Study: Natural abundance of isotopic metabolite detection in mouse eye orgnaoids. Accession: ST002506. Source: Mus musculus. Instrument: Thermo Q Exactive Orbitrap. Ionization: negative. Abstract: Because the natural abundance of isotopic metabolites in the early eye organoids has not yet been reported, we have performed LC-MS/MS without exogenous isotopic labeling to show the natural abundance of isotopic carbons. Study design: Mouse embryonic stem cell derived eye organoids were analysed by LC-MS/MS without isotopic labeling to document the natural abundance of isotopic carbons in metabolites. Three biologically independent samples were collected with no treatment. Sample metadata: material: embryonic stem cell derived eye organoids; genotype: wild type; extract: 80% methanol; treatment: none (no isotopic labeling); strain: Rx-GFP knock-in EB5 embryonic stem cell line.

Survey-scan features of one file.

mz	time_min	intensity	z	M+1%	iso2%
379.2523	3.11	5.4e5	-	-	-
240.0584	3.11	5.3e5	-	-	-
290.9120	3.11	4.3e5	-	-	-
241.0565	3.11	4.2e5	-	-	-
288.9149	3.11	4.2e5	-	-	-
381.2412	3.11	4.1e5	-	-	-
567.5370	3.11	3.3e5	-	-	-
295.2642	3.11	3.2e5	-	-	-
273.2069	3.11	3.1e5	-	-	-
158.0823	3.11	2.7e5	-	-	-
149.0550	3.11	2.7e5	-	-	-
343.2855	3.11	2.7e5	-	-	-
363.2517	3.11	2.6e5	-	-	-
124.0403	3.11	2.6e5	-	-	-
307.2640	3.11	2.4e5	-	-	-
379.2259	3.11	2.0e5	-	-	-
377.2366	3.11	2.0e5	-	-	-
127.0513	3.11	2.0e5	-	-	-
179.0381	3.11	2.0e5	-	-	-
253.1445	3.11	1.9e5	-	-	-
297.0471	3.11	1.8e5	-	-	-
221.1548	3.11	1.8e5	-	-	-
70.8177	3.11	1.8e5	-	-	-
142.0508	3.11	1.6e5	-	-	-
88.9359	3.11	1.6e5	-	-	-
180.1142	3.11	1.4e5	-	-	-
156.0666	3.11	1.4e5	-	-	-
295.1552	3.11	1.3e5	-	-	-
268.0468	3.11	1.2e5	-	-	-
131.0444	3.11	1.1e5	-	-	-
122.0247	3.11	1.1e5	-	-	-
425.2760	3.11	1.1e5	-	-	-
389.2911	3.11	1.1e5	-	-	-
199.1184	3.11	1.0e5	-	-	-
89.0342	3.11	9.9e4	-	-	-
419.2398	3.11	9.3e4	-	-	-
172.0981	3.11	9.0e4	-	-	-
120.0665	3.11	9.0e4	-	-	-
341.2698	3.11	8.2e4	-	-	-
339.3271	3.11	8.0e4	-	-	-
141.9236	3.11	7.9e4	-	-	-
172.1164	3.11	7.8e4	-	-	-
206.1007	3.11	7.8e4	-	-	-
265.1409	3.11	7.8e4	-	-	-
213.9640	3.11	6.8e4	-	-	-
248.9733	3.11	6.5e4	-	-	-
353.2099	3.13	9.5e5	1	25	-
351.2210	3.13	8.8e5	1	17	-
539.5041	3.13	8.6e5	1	51	-
334.9019	3.13	8.6e5	1	16	53
269.1310	3.13	6.7e5	-	-	-
187.0976	3.13	6.0e5	-	-	-
112.9811	3.13	5.8e5	-	-	-
266.1442	3.13	5.3e5	-	-	-
337.1691	3.13	5.3e5	-	-	-
112.9818	3.13	4.8e5	-	-	-
179.0561	3.13	4.7e5	-	-	-
157.1233	3.13	4.7e5	-	-	-
537.4881	3.13	4.1e5	-	-	-
63.8096	3.13	3.7e5	-	-	-
217.1652	3.13	3.5e5	-	-	-
106.0413	3.13	3.3e5	-	-	-
165.0782	3.13	3.3e5	-	-	-
191.9680	3.13	3.0e5	-	-	-
292.9088	3.13	2.7e5	-	-	-
283.2772	3.13	2.7e5	-	-	-
346.1638	3.13	2.6e5	-	-	-
172.9414	3.13	2.1e5	-	-	-
177.0922	3.13	2.0e5	-	-	-
191.1078	3.13	1.9e5	-	-	-
112.9798	3.13	1.7e5	-	-	-
237.1497	3.13	1.6e5	-	-	-
175.9940	3.13	1.6e5	-	-	-
561.4887	3.13	1.4e5	-	-	-
109.0406	3.13	1.3e5	-	-	-
175.1183	3.13	1.2e5	-	-	-
144.0666	3.13	1.1e5	-	-	-
224.0277	3.13	1.1e5	-	-	-
435.2129	3.13	1.1e5	-	-	-
294.1755	3.13	1.1e5	-	-	-
221.1043	3.13	1.0e5	-	-	-
161.0455	3.13	8.9e4	-	-	-
126.0560	3.13	8.0e4	-	-	-
239.1652	3.13	7.9e4	-	-	-
181.0717	3.13	7.9e4	-	-	-
280.1602	3.13	7.7e4	-	-	-
145.0796	3.13	7.0e4	-	-	-
313.2382	3.13	6.5e4	-	-	-
119.0249	3.13	5.9e4	-	-	-
255.2468	3.16	9.8e5	-	-	-
362.9408	3.16	9.1e5	-	-	-
511.4728	3.16	7.3e5	1	42	-
669.4393	3.16	5.6e5	1	50	-
315.2541	3.16	5.3e5	1	21	-
255.2441	3.16	5.3e5	-	-	-
112.9886	3.16	5.2e5	-	-	-
170.9442	3.16	4.6e5	-	-	-
239.0770	3.16	4.1e5	-	-	-
498.9152	3.16	3.9e5	-	-	-
210.9626	3.16	3.9e5	-	-	-
